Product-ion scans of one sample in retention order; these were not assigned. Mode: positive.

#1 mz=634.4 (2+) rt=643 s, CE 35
strong (>30%): 610.8 611.5 419.3 520.4 616.3 524.3 560.6 1076.3
medium (5-30%): 515.4 420.1 519.5 570.2 578.7 504.6 552.3 561.4 499.9 753.4 602.3 569.2 615.6 534.3

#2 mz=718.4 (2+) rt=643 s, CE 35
strong (>30%): 694.9 503.3 695.7 501.6 1244.5 502.4 644.7 684.6 504.3 700.4
medium (5-30%): 660.6 572.3 607.6 609.1 718.3 943.4 500.4 630.6 636.5 735.5 676.1 536.6

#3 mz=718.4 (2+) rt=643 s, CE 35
strong (>30%): 651.5 695.1 695.7 503.3 610.3 502.6 504.5 619.6 645.6 573.3 922.7 565.2
medium (5-30%): 704.1 501.4 564.2 701.2 487.4 672.3 644.8 710.3 572.4 606.2

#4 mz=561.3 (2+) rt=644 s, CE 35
strong (>30%): 487.8 538.4 537.7 552.2 543.0 514.8 445.0
medium (5-30%): 479.2 496.9 525.0 515.7 415.2 536.7 461.5 431.2 543.8 531.0 438.3 432.1 483.4 488.7 456.8

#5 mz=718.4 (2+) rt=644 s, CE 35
strong (>30%): 651.6 695.8
medium (5-30%): 711.1 551.5 646.7 701.2 637.6 619.5 537.8 638.9 655.1 555.6
weak (<5%): 505.3 845.7 696.6 602.1 610.9 509.4 564.3 494.4 629.3 594.3

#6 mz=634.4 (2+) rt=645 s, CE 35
strong (>30%): 611.9 754.6 488.1 562.0 560.6 584.6 524.3 419.4 610.9 506.4 1076.6 598.1
medium (5-30%): 516.8 515.4 621.6 602.4 753.3 534.8 617.4 500.2 470.1 519.6

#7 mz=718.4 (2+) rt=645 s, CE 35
strong (>30%): 695.1 501.4 683.8 700.4 669.7
medium (5-30%): 504.4 503.3 645.6 502.3 644.7 696.2 699.4 641.9 1244.7 701.3 489.3 608.2 951.4 637.5 710.1 751.2 628.4

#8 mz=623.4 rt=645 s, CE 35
strong (>30%): 515.4 499.4 500.4 501.2 399.3 599.9 516.3 513.3 508.3 511.1
medium (5-30%): 614.4 615.4 415.2 531.3 401.3 400.2 514.3 529.2 550.0 582.0 495.3 600.8

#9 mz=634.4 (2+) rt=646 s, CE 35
strong (>30%): 611.8 567.4 489.0 561.9
medium (5-30%): 620.1 612.5 617.3 599.0 519.4 515.5 467.2 601.1 525.4 753.1 562.7 616.3 471.3 534.3 419.0 571.1 523.4 604.4

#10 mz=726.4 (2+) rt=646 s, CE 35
strong (>30%): 652.6 703.0 799.5 651.5 797.8
medium (5-30%): 653.6 798.7 616.3 483.5 628.4 709.3 629.6 712.0 930.1 953.2 717.3 612.0 558.5 800.4 486.5 453.1 952.6

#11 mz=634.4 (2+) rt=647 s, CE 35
strong (>30%): 611.5 561.9 523.8 561.1 1076.6 617.4
medium (5-30%): 519.3 511.4 533.0 419.1 515.8 489.2 614.3 673.7 458.3 745.3 424.5 525.3 539.5 853.4 762.5 483.7

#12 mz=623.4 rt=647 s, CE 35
strong (>30%): 515.5 499.4 500.4 501.3
medium (5-30%): 513.2 516.4 507.9 399.2 511.2 385.2 400.4 383.1 599.7 614.7 605.2 415.1 613.8 562.6 555.2 572.9 508.6 550.3

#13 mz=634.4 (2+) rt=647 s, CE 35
strong (>30%): 611.7 525.3 562.5 618.4 753.4 488.2 567.5 515.4 506.3
medium (5-30%): 470.5 579.7 1078.6 616.5 561.7 617.3 504.1 489.4 620.5 496.4 626.4 1085.0 467.3

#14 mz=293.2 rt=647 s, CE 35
strong (>30%): 147.0 283.5 284.4
medium (5-30%): 275.1 270.2 260.7 272.9 229.0
weak (<5%): 185.2 287.3 220.0

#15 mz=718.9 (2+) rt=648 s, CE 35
strong (>30%): 651.4 695.9
medium (5-30%): 645.9 551.4
weak (<5%): 593.7 701.3 685.3 504.9

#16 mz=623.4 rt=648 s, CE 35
strong (>30%): 600.0 477.3 515.3 499.4 513.3 516.2 501.4 500.4 613.7
medium (5-30%): 531.3 615.5 400.5 415.3 476.7 601.0 507.5 595.2 506.8 399.2 585.1 565.1 550.9

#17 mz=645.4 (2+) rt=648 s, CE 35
strong (>30%): 499.3 515.3
medium (5-30%): 415.3 516.4
weak (<5%): 572.0 563.3

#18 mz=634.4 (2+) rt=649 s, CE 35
strong (>30%): 488.3 611.4 562.0 567.3 489.4 612.0 529.8 552.4
medium (5-30%): 470.3 525.1 619.5 1077.4 542.4 467.4 602.8 616.6 754.6 520.2 617.5 534.4 539.5 922.5

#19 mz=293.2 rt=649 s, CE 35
strong (>30%): 283.9 229.0
medium (5-30%): 274.9 275.7 258.7 219.9 260.2 269.9 257.0 268.6 251.6 286.8 236.8 147.2 233.3
weak (<5%): 165.1 249.2 286.2

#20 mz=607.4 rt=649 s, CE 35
strong (>30%): 499.6 500.5
medium (5-30%): 589.2 534.0 484.4 399.3 501.6 562.6 522.6 521.5 485.4 491.9 583.9 515.1 384.3 483.6 516.8
weak (<5%): 489.1 300.0 507.6 584.8 497.2

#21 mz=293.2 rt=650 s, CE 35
strong (>30%): 283.6
medium (5-30%): 285.3 228.6 237.7 205.6 230.1 210.4 220.6 219.7
weak (<5%): 250.6 257.1 286.0 266.6

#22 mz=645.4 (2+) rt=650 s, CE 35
strong (>30%): 515.3 499.3 415.3
medium (5-30%): 516.4 563.2 627.4 572.0 416.2
weak (<5%): 535.3 517.1 481.2 564.2 269.0

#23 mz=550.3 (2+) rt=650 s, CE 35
strong (>30%): 476.6 515.4 477.8 483.6 503.8 486.8
medium (5-30%): 761.4 714.4 440.2 540.8 908.5 562.4 532.2 419.5 527.7 522.2 909.4 403.6 526.6 713.3 404.3 517.5

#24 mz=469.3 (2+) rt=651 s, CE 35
strong (>30%): 446.6 445.6 451.2 401.2 455.0
medium (5-30%): 746.4 469.3 323.3 506.0 355.0 452.0 414.2 232.1 191.0 386.2 423.0 892.2 378.6 359.2 459.7 644.2
weak (<5%): 747.5

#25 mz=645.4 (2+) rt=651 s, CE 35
strong (>30%): 499.2
medium (5-30%): 515.3

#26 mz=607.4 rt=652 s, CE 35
strong (>30%): 499.7 534.0 521.3 500.5 461.2 191.2 530.3 497.3
medium (5-30%): 589.3 584.6 485.5 515.8 561.5 525.4 359.2 522.3 528.4 369.4 501.4 348.2 384.2 539.3

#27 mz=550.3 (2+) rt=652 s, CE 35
strong (>30%): 532.1 404.3 533.2 440.1 472.9 403.6
medium (5-30%): 523.7 550.3 455.4 908.3 485.9 483.3 473.9 456.2 535.7 476.8 478.4 593.5 1075.9 541.8 365.9 191.1

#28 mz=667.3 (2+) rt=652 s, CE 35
strong (>30%): 499.4
medium (5-30%): 521.3 500.3

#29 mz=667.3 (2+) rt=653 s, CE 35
strong (>30%): 499.4
medium (5-30%): 521.3 500.4

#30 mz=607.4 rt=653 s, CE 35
strong (>30%): 461.0 533.9
medium (5-30%): 315.4 499.6 562.2 500.5 191.0 525.2 561.1 383.3 521.6 530.5 488.8 522.4 523.1 539.2 564.9 589.5
weak (<5%): 359.2 534.8 368.1 526.3

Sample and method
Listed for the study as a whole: food metagenome, blank sample
Instrument: LTQ-FT (Thermo Fisher Scientific)
This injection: food: Cheese (Parmesan); organism: food metagenome
Title: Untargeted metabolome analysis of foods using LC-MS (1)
